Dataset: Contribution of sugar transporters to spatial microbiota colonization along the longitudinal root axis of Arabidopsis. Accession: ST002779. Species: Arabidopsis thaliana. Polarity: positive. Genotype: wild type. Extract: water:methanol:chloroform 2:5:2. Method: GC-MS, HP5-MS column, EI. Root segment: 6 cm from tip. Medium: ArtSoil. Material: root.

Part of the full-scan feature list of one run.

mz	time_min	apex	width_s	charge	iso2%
72.039	10.80	1.1e4	2	-	-
129.038	10.80	7.3e3	2	-	-
75.104	10.80	7.2e3	3	-	-
117.030	10.80	7.1e3	2	-	-
135.012	10.80	6.8e3	2	-	-
116.064	10.80	6.8e3	2	-	-
61.012	10.80	6.8e3	2	-	-
193.089	10.80	6.2e3	2	-	-
260.089	10.80	5.6e3	2	-	-
91.056	10.80	3.5e3	2	-	-
350.140	10.80	3.1e3	2	1	-
70.024	10.80	3.1e3	2	-	-
118.999	10.80	3.0e3	2	-	-
119.033	10.80	3.0e3	2	-	-
205.053	10.80	2.9e3	2	-	-
186.059	10.82	2.9e3	2	1	-
158.065	10.83	5.6e3	2	-	-
157.092	10.83	4.4e3	2	-	-
97.101	10.86	3.4e3	4	-	-
81.070	10.86	2.8e3	2	-	-
141.066	10.86	6.5e3	2	-	-
200.129	10.89	9.0e3	2	1	-
131.037	10.89	3.8e3	1	-	-
67.054	10.89	2.9e3	4	-	-
86.043	10.89	1.2e4	2	1	9
89.042	10.89	4.0e3	3	-	-
102.072	10.89	3.2e3	1	-	-
112.058	10.89	3.2e3	3	-	-
274.190	10.89	3.0e3	3	-	-
114.074	10.89	2.9e3	2	-	-
128.088	10.89	7.2e3	2	-	-
130.059	10.89	4.7e3	3	-	-
100.058	10.90	1.5e4	2	-	-
243.099	10.90	8.2e3	2	-	-
115.080	10.90	5.7e3	1	-	-
128.053	10.90	5.4e3	1	-	-
141.074	10.90	9.6e3	2	1	-
117.070	10.90	8.9e3	2	-	-
149.055	10.90	7.0e3	5	-	-
83.052	10.90	6.3e3	1	-	-
116.064	10.90	5.5e3	2	-	-
101.047	10.90	4.0e3	2	-	-
275.114	10.90	3.6e3	2	1	15
111.044	10.91	7.5e3	2	-	-
172.094	10.91	4.1e3	3	1	-
185.065	10.91	3.9e3	2	-	-
131.040	10.91	3.6e3	3	-	-
227.140	10.92	5.6e3	3	1	11
87.056	10.95	3.0e3	3	-	-
130.060	10.96	2.7e3	2	-	-
154.105	10.96	2.7e3	2	-	-
143.054	10.98	2.4e4	2	1	-
127.112	10.98	9.2e3	2	1	-
139.112	10.98	7.8e3	2	1	-
111.117	10.98	5.5e3	1	-	-
213.131	10.98	5.4e3	2	-	-
129.039	10.98	5.0e3	2	-	-
125.097	10.98	3.6e3	2	1	-
145.067	10.98	3.4e3	2	-	-
69.033	10.98	1.0e4	2	-	-
117.038	10.98	9.4e3	2	1	-
245.157	10.98	9.0e3	2	1	-
69.069	10.98	8.5e3	2	1	-
215.146	10.98	7.7e3	2	-	-
216.154	10.98	5.9e3	2	-	-
231.141	10.98	4.3e3	1	-	-
96.094	10.98	2.8e3	2	-	-
109.101	10.99	4.4e3	2	1	-
71.050	10.99	3.0e3	2	-	-
191.093	11.01	2.1e4	2	1	9
244.132	11.01	3.3e3	2	-	-
174.114	11.02	3.3e3	2	-	-
130.068	11.02	2.7e3	6	-	-
267.086	11.02	4.8e3	2	-	-
217.108	11.05	7.6e3	2	1	14
221.086	11.05	4.0e3	2	1	-
306.174	11.08	3.4e3	1	1	18
176.094	11.10	8.4e3	2	1	12
128.089	11.10	6.6e3	2	-	-
348.162	11.10	5.4e3	1	-	-
204.096	11.12	5.8e3	1	-	-
205.106	11.12	3.4e3	2	-	-
117.037	11.12	1.8e4	2	1	-
306.139	11.12	1.4e4	1	1	16
216.088	11.12	1.4e4	1	-	-
163.098	11.12	1.3e4	2	1	10
160.080	11.12	1.3e4	2	1	8
130.037	11.12	1.1e4	1	-	-
70.027	11.12	7.9e3	2	-	-
292.125	11.12	7.8e3	2	1	16
334.134	11.12	7.7e3	1	-	-
349.158	11.12	5.9e3	2	1	18
245.071	11.12	5.5e3	2	-	-
116.088	11.12	5.5e3	2	-	-
244.085	11.12	4.6e3	2	-	-
221.089	11.12	3.9e3	2	-	-
132.034	11.13	7.5e3	2	-	-
174.077	11.13	6.4e3	2	-	-
233.252	11.13	3.5e3	1	-	-
60.029	11.13	3.0e3	2	-	-
131.036	11.13	2.0e4	2	-	-
134.046	11.13	6.1e3	3	-	-
103.017	11.13	3.7e3	2	-	-
83.031	11.13	3.2e3	3	-	-
151.044	11.13	2.9e3	2	-	-
133.044	11.13	2.2e4	2	-	-
72.040	11.13	9.3e3	3	-	-
154.070	11.13	9.0e3	2	-	-
114.040	11.13	5.4e3	2	-	-
215.075	11.13	5.3e3	1	-	-
150.053	11.13	5.2e3	2	-	-
86.053	11.13	4.6e3	1	-	-
115.005	11.13	3.6e3	2	-	-
214.073	11.14	2.2e4	2	1	-
112.059	11.14	1.1e4	2	-	-
107.540	11.14	5.3e3	2	-	-
93.543	11.14	4.9e3	2	-	-
273.123	11.14	4.8e3	2	1	18
228.122	11.14	4.1e3	2	-	-
67.048	11.14	3.0e3	1	-	-
121.538	11.14	1.0e4	2	-	-
66.024	11.14	7.0e3	2	-	-
155.077	11.14	5.4e3	2	-	-
82.066	11.14	4.8e3	2	-	-
237.116	11.14	4.6e3	1	-	-
94.065	11.14	4.0e3	1	-	-
283.155	11.14	3.5e3	2	1	-
61.012	11.15	1.7e4	3	1	9
237.119	11.15	4.0e3	2	-	-
222.089	11.15	2.7e3	2	-	-
96.082	11.15	1.6e4	2	-	-
97.089	11.15	2.6e3	1	-	-
139.086	11.16	3.4e3	2	-	-
117.040	11.16	3.2e3	1	-	-
186.060	11.16	1.7e4	2	1	-
276.110	11.16	1.7e4	2	1	9
159.069	11.16	6.1e3	1	-	-
173.088	11.16	5.9e3	1	-	-
129.067	11.16	4.2e3	1	-	-
201.083	11.16	3.7e3	2	-	-
146.073	11.16	2.8e3	1	-	-
145.092	11.16	2.8e3	2	-	-
248.115	11.16	5.6e3	2	-	-
214.103	11.20	6.0e3	2	-	-
230.124	11.20	5.1e3	1	-	-
75.104	11.20	4.6e3	37	-	-
140.087	11.20	3.7e3	2	-	-
248.130	11.20	2.7e3	1	-	-
149.056	11.20	2.3e4	2	-	-
142.068	11.20	1.9e4	2	-	-
143.054	11.20	1.8e4	2	-	-
172.098	11.20	1.6e4	2	-	-
133.047	11.20	1.4e4	2	-	-
130.055	11.20	1.3e4	2	-	-
146.081	11.20	6.3e3	2	-	-
247.134	11.20	5.6e3	2	-	-
117.052	11.20	5.5e3	2	-	-
232.119	11.20	5.4e3	2	1	-
68.050	11.20	5.1e3	2	-	-
144.062	11.20	5.1e3	2	-	-
102.071	11.20	4.2e3	1	-	-
177.112	11.20	4.2e3	2	-	-
219.105	11.20	4.1e3	2	-	-
132.043	11.20	3.9e3	2	-	-
114.073	11.20	3.8e3	2	-	-
69.032	11.20	3.7e3	2	-	-
60.031	11.20	3.1e3	2	-	-
99.061	11.20	2.9e3	2	-	-
144.567	11.20	2.9e3	2	-	-
129.061	11.20	2.8e3	2	-	-
131.042	11.20	1.0e4	2	-	-
116.040	11.20	3.8e3	1	-	-
128.089	11.20	3.7e3	2	-	-
150.054	11.20	3.5e3	2	-	-
173.098	11.20	3.1e3	2	-	-
299.071	11.23	5.0e3	2	1	14
174.100	11.25	3.3e3	2	-	-
194.038	11.25	2.8e3	2	-	-
97.101	11.26	1.3e4	2	1	-
117.037	11.26	9.6e3	2	1	8
83.051	11.26	6.1e3	2	-	-
109.101	11.26	5.6e3	2	1	-
252.077	11.26	5.1e3	2	-	-
69.070	11.26	4.4e3	2	-	-
159.083	11.26	4.3e3	2	-	-
155.106	11.26	1.3e4	2	-	-
173.099	11.26	1.1e4	2	-	-
213.130	11.26	5.3e3	2	1	-
127.111	11.26	4.8e3	2	-	-
229.161	11.26	4.6e3	2	-	-
245.156	11.26	4.1e3	2	-	-
111.116	11.26	4.1e3	2	1	-
231.141	11.26	3.8e3	2	-	-
139.111	11.26	3.5e3	2	1	-
83.082	11.26	3.0e3	2	-	-
99.078	11.26	2.8e3	2	-	-
115.111	11.26	2.7e3	2	-	-
130.067	11.26	2.6e3	2	-	-
143.052	11.26	5.2e3	2	-	-
131.085	11.26	2.7e3	2	-	-
131.035	11.27	4.1e3	5	-	-
171.077	11.27	1.5e4	2	1	-
100.021	11.27	7.5e3	2	-	-
329.139	11.27	4.4e3	1	1	-
199.073	11.27	4.0e3	2	-	-
130.064	11.28	2.8e3	4	-	-
155.099	11.31	3.3e3	4	-	-
278.205	11.33	5.3e3	2	1	-
120.081	11.34	5.0e3	2	1	-
221.084	11.34	2.7e3	2	-	-
342.148	11.37	3.6e3	2	1	15
239.054	11.38	7.2e3	2	1	-
292.134	11.41	5.1e3	2	-	-
292.131	11.41	5.8e3	2	1	18
174.111	11.47	2.8e3	3	-	-
355.068	11.50	6.6e3	2	-	-
266.998	11.50	4.2e3	2	1	20
207.032	11.50	1.2e4	2	-	-
295.101	11.50	9.3e3	2	1	18
341.016	11.50	9.0e3	2	1	26
324.986	11.50	3.9e3	2	-	-
281.050	11.50	3.8e3	2	-	-
356.068	11.50	3.1e3	2	-	-
147.174	11.51	3.7e3	14	-	-
219.120	11.51	2.8e3	2	-	-
127.024	11.54	3.8e3	94	-	-
217.074	11.56	1.4e4	1	-	-
218.083	11.56	2.7e3	1	-	-
292.133	11.57	8.5e3	2	-	-
117.037	11.57	3.0e3	2	-	-
220.093	11.57	4.2e3	2	-	-
107.018	11.57	2.8e3	74	-	-
288.109	11.63	3.0e3	1	-	-
198.058	11.63	6.7e3	2	1	-
156.047	11.63	3.5e3	1	-	-
89.042	11.63	2.8e3	2	-	-
383.177	11.65	3.0e3	2	1	12
130.067	11.67	6.2e3	25	-	-
159.069	11.67	2.7e3	2	-	-
84.044	11.67	1.5e4	2	-	-
91.054	11.67	1.2e4	2	1	5
250.125	11.67	1.0e4	2	1	7
105.069	11.67	1.0e4	2	-	-
132.080	11.67	8.4e3	2	-	-
146.096	11.67	6.5e3	2	-	-
103.055	11.67	6.1e3	2	-	-
104.061	11.67	4.5e3	2	-	-
131.066	11.67	4.4e3	1	-	-
114.073	11.67	4.3e3	2	-	-
158.064	11.67	3.2e3	2	-	-
144.080	11.67	2.8e3	2	-	-
134.043	11.69	5.9e3	68	1	-
184.039	11.69	4.9e3	3	-	-
272.124	11.70	3.1e3	2	-	-
369.113	11.70	2.7e3	2	1	-
117.039	11.75	4.8e3	2	-	-
234.109	11.81	6.0e3	2	1	10
72.039	11.81	3.9e3	3	-	-
144.059	11.81	3.3e3	1	-	-
74.046	11.81	1.5e4	2	-	-
306.148	11.81	1.1e4	2	1	16
128.052	11.81	7.1e3	2	-	-
117.057	11.81	7.1e3	1	-	-
61.011	11.81	6.4e3	3	-	-
100.057	11.81	6.1e3	2	-	-
205.106	11.81	5.8e3	2	-	-
118.066	11.81	4.8e3	2	-	-
69.042	11.81	4.7e3	2	-	-
132.080	11.81	4.7e3	2	-	-
215.101	11.81	3.9e3	2	-	-
202.071	11.81	3.6e3	2	-	-
133.032	11.81	3.5e3	2	-	-
70.027	11.81	3.3e3	3	-	-
100.021	11.81	3.1e3	3	-	-
276.130	11.81	2.7e3	2	-	-
158.077	11.81	2.7e3	2	-	-
243.097	11.81	2.6e3	3	-	-
131.073	11.81	1.0e4	2	-	-
244.082	11.81	6.7e3	3	-	-
186.079	11.81	4.2e3	2	-	-
157.081	11.81	3.5e3	2	-	-
142.069	11.81	2.9e3	2	-	-
143.062	11.82	6.4e3	2	-	-
129.043	11.82	5.5e3	2	-	-
233.112	11.82	4.0e3	2	-	-
141.082	11.82	3.1e3	2	-	-
87.054	11.82	2.8e3	3	-	-
78.025	11.82	7.4e3	84	-	-
191.092	11.82	2.8e3	2	-	-
217.106	11.82	1.3e4	1	-	-
299.069	11.83	3.2e3	2	1	-
116.060	11.85	4.3e3	2	-	-
211.000	11.86	7.8e3	4	-	-
156.083	11.90	2.0e4	2	-	-
157.089	11.90	7.0e3	2	-	-
116.054	11.90	3.4e3	3	-	-
239.055	11.91	1.3e4	2	1	10
342.148	11.91	1.7e4	1	1	16
244.117	11.94	4.2e3	3	-	-
217.106	11.96	1.1e4	2	1	17
292.132	11.97	3.3e3	2	1	-
89.042	12.05	2.7e3	2	-	-
129.085	12.05	1.8e4	1	-	-
174.094	12.05	1.6e4	2	-	-
131.036	12.05	1.3e4	3	-	-
204.098	12.05	1.3e4	1	1	10
258.097	12.05	1.3e4	1	1	13
221.084	12.05	7.2e3	1	-	-
130.071	12.05	6.3e3	3	-	-
132.033	12.05	5.6e3	2	-	-
245.125	12.05	5.1e3	2	-	-
274.128	12.05	5.1e3	2	1	-
114.072	12.05	4.0e3	1	-	-
202.107	12.05	4.0e3	2	-	-
150.051	12.05	3.7e3	2	-	-
113.066	12.05	3.5e3	2	-	-
112.058	12.05	3.4e3	2	-	-
159.074	12.05	2.8e3	1	-	-
83.036	12.05	2.8e3	1	-	-
98.044	12.05	2.7e3	2	-	-
149.053	12.06	2.4e4	2	-	-
363.170	12.06	2.0e4	1	1	15
100.058	12.06	1.8e4	1	-	-
218.108	12.06	1.7e4	2	-	-
158.066	12.06	1.6e4	2	-	-
140.052	12.06	1.5e4	2	1	-
133.046	12.06	1.0e4	1	-	-
133.014	12.06	9.5e3	2	-	-
214.072	12.06	6.2e3	1	-	-
320.151	12.06	5.9e3	1	-	-
72.039	12.06	5.1e3	2	-	-
219.108	12.06	5.0e3	2	-	-
186.059	12.06	4.8e3	2	-	-
117.035	12.06	3.9e3	2	-	-
103.017	12.06	2.9e3	2	-	-
189.078	12.06	2.7e3	2	-	-
175.094	12.06	2.7e3	1	-	-
276.113	12.06	2.8e3	2	-	-
217.106	12.06	1.5e4	2	-	-
101.069	12.06	7.2e3	4	-	-
146.080	12.07	2.9e3	2	-	-
267.085	12.09	4.0e3	2	-	-
223.095	12.09	4.0e3	2	1	-
62.017	12.14	3.6e3	2	-	-
138.127	12.14	2.3e4	2	1	-
218.102	12.14	1.5e4	2	1	-
83.073	12.14	9.8e3	2	-	-
192.119	12.14	8.6e3	2	-	-
94.066	12.14	7.7e3	2	-	-
170.099	12.14	6.5e3	2	1	8
93.069	12.14	6.4e3	2	-	-
134.095	12.14	5.5e3	2	1	-
185.121	12.14	5.3e3	2	1	-
91.054	12.14	4.4e3	2	-	-
95.083	12.14	3.6e3	2	-	-
110.096	12.15	1.5e4	2	1	-
82.065	12.15	1.4e4	2	-	-
80.049	12.15	9.6e3	2	-	-
108.081	12.15	9.2e3	2	-	-
69.069	12.15	7.2e3	2	-	-
67.054	12.15	6.7e3	2	-	-
136.111	12.15	5.7e3	2	-	-
97.089	12.15	4.7e3	2	-	-
81.064	12.15	4.6e3	2	-	-
122.096	12.15	4.0e3	2	1	-
109.088	12.15	2.6e3	2	-	-
217.107	12.21	5.7e3	2	-	-
197.111	12.22	9.1e3	2	1	-
86.043	12.22	5.5e3	2	-	-
333.137	12.22	4.6e3	1	1	16
89.042	12.22	4.0e3	2	1	-
286.176	12.22	3.3e3	2	-	-
204.100	12.22	4.1e3	2	-	-
100.058	12.22	3.0e3	2	-	-
130.067	12.23	4.5e3	28	-	-
355.069	12.24	3.6e3	2	1	-
285.061	12.24	3.3e3	2	-	-
221.084	12.25	3.3e3	3	-	-
281.050	12.25	2.7e3	3	-	-
226.126	12.25	3.6e3	2	-	-
117.037	12.26	9.3e3	2	-	-
257.192	12.26	4.9e3	2	1	-
129.038	12.26	3.4e3	2	-	-
591.176	12.34	7.0e3	2	1	50
341.018	12.34	6.2e3	2	-	-
326.118	12.34	2.8e3	1	-	-
429.086	12.34	2.7e3	2	1	27
271.082	12.35	3.7e3	1	1	-
117.027	12.37	3.6e3	2	-	-
148.066	12.38	2.2e4	3	-	-
384.955	12.38	2.1e4	2	1	32
207.033	12.38	1.4e4	2	1	15
327.965	12.38	1.2e4	2	-	-
399.003	12.38	1.0e4	2	1	-
339.037	12.38	1.0e4	2	1	-
359.065	12.38	9.2e3	2	1	-
341.022	12.38	8.6e3	1	-	-
324.993	12.38	8.2e3	2	1	-
133.047	12.38	8.1e3	2	-	-
577.124	12.38	7.5e3	2	1	43
